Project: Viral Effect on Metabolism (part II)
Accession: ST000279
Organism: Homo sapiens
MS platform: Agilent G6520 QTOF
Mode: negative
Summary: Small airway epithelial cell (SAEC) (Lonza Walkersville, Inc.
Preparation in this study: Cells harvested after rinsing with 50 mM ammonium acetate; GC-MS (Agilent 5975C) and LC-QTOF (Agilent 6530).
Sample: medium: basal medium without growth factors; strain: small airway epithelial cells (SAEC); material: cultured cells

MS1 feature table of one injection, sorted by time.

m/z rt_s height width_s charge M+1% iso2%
262.074 444 1.1e3 31 - - -
498.217 445 1.2e3 5 - - -
275.105 447 1.5e3 35 - - -
124.007 448 2.6e3 61 - - -
267.079 448 1.3e3 14 - - -
365.263 449 1.4e3 41 1 34 -
957.968 450 2.9e3 5 - - -
956.972 450 2.0e3 5 - - -
969.002 450 1.6e3 205 - - -
347.011 450 1.4e3 26 - - -
345.088 450 1.2e3 22 - - -
439.186 450 1.2e3 35 1 40 -
691.975 450 1.2e3 23 - - -
242.176 450 1.1e3 25 - - -
325.183 451 2.2e3 6 - - -
311.167 451 2.1e3 25 - - -
269.247 451 1.5e3 105 - - -
339.198 451 1.2e3 15 - - -
882.997 451 1.1e3 12 - - -
279.232 451 1.1e3 6 - - -
165.022 452 1.3e3 51 - - -
293.179 452 1.1e3 14 - - -
344.097 453 1.2e3 10 - - -
430.976 454 1.7e3 61 - - -
433.292 454 1.1e3 23 - - -
124.999 455 1.7e3 34 - - -
391.094 455 1.4e3 32 - - -
144.995 455 1.4e3 48 - - -
287.100 456 1.8e3 114 - - -
293.175 456 1.3e3 57 - - -
174.059 458 1.2e3 30 - - -
358.134 459 3.4e3 70 - - -
330.099 459 3.3e3 28 - - -
435.117 460 1.3e3 37 - - -
74.025 461 2.0e3 82 - - -
237.090 461 1.1e3 32 - - -
498.139 462 1.6e3 27 - - -
190.054 463 2.1e3 61 - - -
519.119 463 1.9e3 68 - - -
168.046 464 2.8e3 80 - - -
124.995 464 2.3e3 18 - - -
449.126 464 1.4e3 72 - - -
267.076 464 1.3e3 11 - - -
121.029 465 3.2e3 99 - - -
223.013 466 1.7e3 43 - - -
498.221 468 1.2e3 20 - - -
315.117 469 2.8e3 70 - - -
359.068 469 2.2e3 40 - - -
319.026 470 2.2e3 74 - - -
291.122 470 1.7e3 45 - - -
267.082 470 1.3e3 14 - - -
112.986 470 1.1e3 53 - - -
344.980 471 1.6e3 112 - - -
833.238 471 1.1e3 60 - - -
433.294 471 1.1e3 18 - - -
649.214 472 3.2e3 62 - - -
498.226 472 1.2e3 14 - - -
194.056 473 1.4e3 102 - - -
230.039 473 1.1e3 63 - - -
344.096 475 1.4e3 27 - - -
129.089 475 1.3e3 89 - - -
325.186 475 1.2e3 25 - - -
817.264 475 1.1e3 61 - - -
503.146 477 2.8e3 63 1 29 -
337.235 477 2.1e3 302 - - -
124.997 480 1.5e3 24 - - -
541.117 481 1.3e3 21 - - -
707.171 481 1.1e3 25 - - -
365.265 482 1.4e3 112 - - -
325.182 483 1.3e3 10 - - -
555.096 484 1.8e3 29 - - -
539.121 485 3.0e3 34 - - -
223.016 485 1.1e3 7 - - -
265.018 485 1.1e3 14 - - -
352.856 485 1.1e3 85 - - -
275.106 486 1.1e3 37 - - -
194.058 487 1.1e3 14 - - -
276.049 487 1.1e3 20 - - -
191.019 488 1.1e3 29 - - -
939.994 489 1.3e3 8 - - -
251.071 489 1.3e3 47 - - -
135.971 489 1.1e3 67 - - -
316.069 491 1.3e3 5 - - -
207.199 491 1.1e3 28 - - -
444.992 492 2.2e3 8 - - -
262.069 492 1.1e3 13 - - -
446.999 494 1.6e3 29 - - -
372.073 494 1.5e3 22 - - -
218.994 495 3.7e3 34 - - -
220.996 497 1.6e3 29 - - -
444.995 500 2.2e3 17 - - -
233.043 500 1.1e3 20 - - -
129.089 501 1.2e3 30 - - -
276.053 501 1.1e3 11 - - -
599.076 501 1.1e3 32 - - -
504.961 502 1.3e3 24 - - -
137.034 503 1.7e3 50 - - -
393.054 503 1.2e3 40 - - -
433.022 503 1.2e3 25 - - -
486.986 504 2.5e3 25 - - -
657.036 504 1.1e3 22 - - -
502.961 505 1.6e3 22 - - -
372.079 505 1.6e3 14 - - -
546.944 506 1.5e3 19 - - -
263.044 507 2.6e3 17 - - -
544.961 507 1.9e3 63 - - -
597.079 507 1.7e3 32 - - -
309.078 507 1.7e3 10 - - -
380.071 507 1.3e3 25 - - -
490.983 507 1.3e3 21 - - -
323.111 507 1.3e3 25 - - -
504.956 507 1.1e3 11 - - -
318.937 508 2.4e3 23 - - -
272.086 508 2.1e3 46 - - -
487.279 508 1.7e3 20 - - -
376.896 508 1.6e3 20 - - -
265.018 508 1.4e3 15 - - -
380.893 508 1.1e3 15 - - -
226.999 508 1.1e3 49 - - -
488.983 509 2.5e3 26 - - -
378.892 509 2.2e3 18 - - -
257.067 509 1.8e3 35 - - -
206.022 509 1.3e3 33 - - -
320.934 510 2.3e3 26 - - -
336.908 510 1.1e3 28 - - -
225.002 511 3.0e3 41 - - -
309.080 511 2.4e3 45 - - -
325.017 511 1.1e3 11 - - -
380.888 512 1.1e3 21 - - -
311.168 513 1.3e3 44 - - -
405.072 513 1.2e3 39 - - -
269.978 513 1.1e3 36 - - -
214.043 514 3.0e3 25 1 23 -
316.064 514 1.4e3 32 - - -
594.972 514 1.3e3 16 - - -
689.108 514 1.1e3 13 - - -
275.052 514 1.1e3 17 - - -
345.089 516 2.4e3 98 - - -
579.016 516 1.9e3 14 - - -
233.002 516 1.7e3 74 - - -
631.146 516 1.3e3 16 - - -
583.012 516 1.2e3 15 - - -
581.012 517 2.4e3 10 - - -
406.143 517 1.9e3 17 - - -
339.037 517 1.3e3 37 - - -
638.970 517 1.3e3 15 - - -
479.074 518 1.6e3 15 - - -
783.135 518 1.4e3 15 - - -
325.184 518 1.3e3 85 - - -
573.191 518 1.2e3 13 - - -
407.139 519 1.1e3 17 - - -
263.053 520 2.8e3 31 - - -
723.179 520 2.2e3 15 - - -
427.124 520 1.4e3 17 - - -
250.040 520 1.2e3 53 - - -
415.154 520 1.1e3 9 - - -
781.138 521 1.8e3 15 1 31 -
276.049 521 1.7e3 30 - - -
262.063 521 1.3e3 24 - - -
419.086 521 1.3e3 34 - - -
983.253 521 1.2e3 22 - - -
841.095 521 1.1e3 11 - - -
257.060 522 2.5e3 12 - - -
725.177 522 1.2e3 18 - - -
370.979 523 1.3e3 14 - - -
472.922 523 1.3e3 22 - - -
244.985 523 1.1e3 24 - - -
265.027 525 1.3e3 41 - - -
194.989 525 1.2e3 29 - - -
275.049 526 1.6e3 30 - - -
444.973 526 1.1e3 48 - - -
171.029 527 1.1e3 14 - - -
515.143 528 1.8e3 38 - - -
335.069 528 1.3e3 14 - - -
136.007 529 2.2e3 57 - - -
253.217 529 2.2e3 56 - - -
411.203 530 2.0e3 11 - - -
289.073 530 1.3e3 45 - - -
241.090 531 1.4e3 11 - - -
119.136 531 1.3e3 7 - - -
573.100 533 1.9e3 54 - - -
995.350 534 3.5e3 31 1 43 -
1033.306 534 2.9e3 27 1 49 -
313.021 534 2.1e3 61 - - -
121.030 534 1.3e3 50 - - -
571.103 535 3.4e3 56 - - -
180.995 535 2.2e3 13 - - -
891.141 535 1.2e3 54 - - -
457.149 535 1.1e3 27 - - -
451.161 536 1.7e3 56 - - -
265.149 537 1.4e3 23 - - -
1035.305 537 1.3e3 36 - - -
1076.293 538 2.5e3 49 - - -
479.185 538 1.2e3 24 - - -
514.148 539 2.0e3 38 - - -
997.351 539 1.2e3 40 - - -
889.143 539 1.2e3 54 - - -
831.184 540 2.5e3 54 - - -
269.247 540 1.4e3 68 - - -
518.184 540 1.4e3 30 - - -
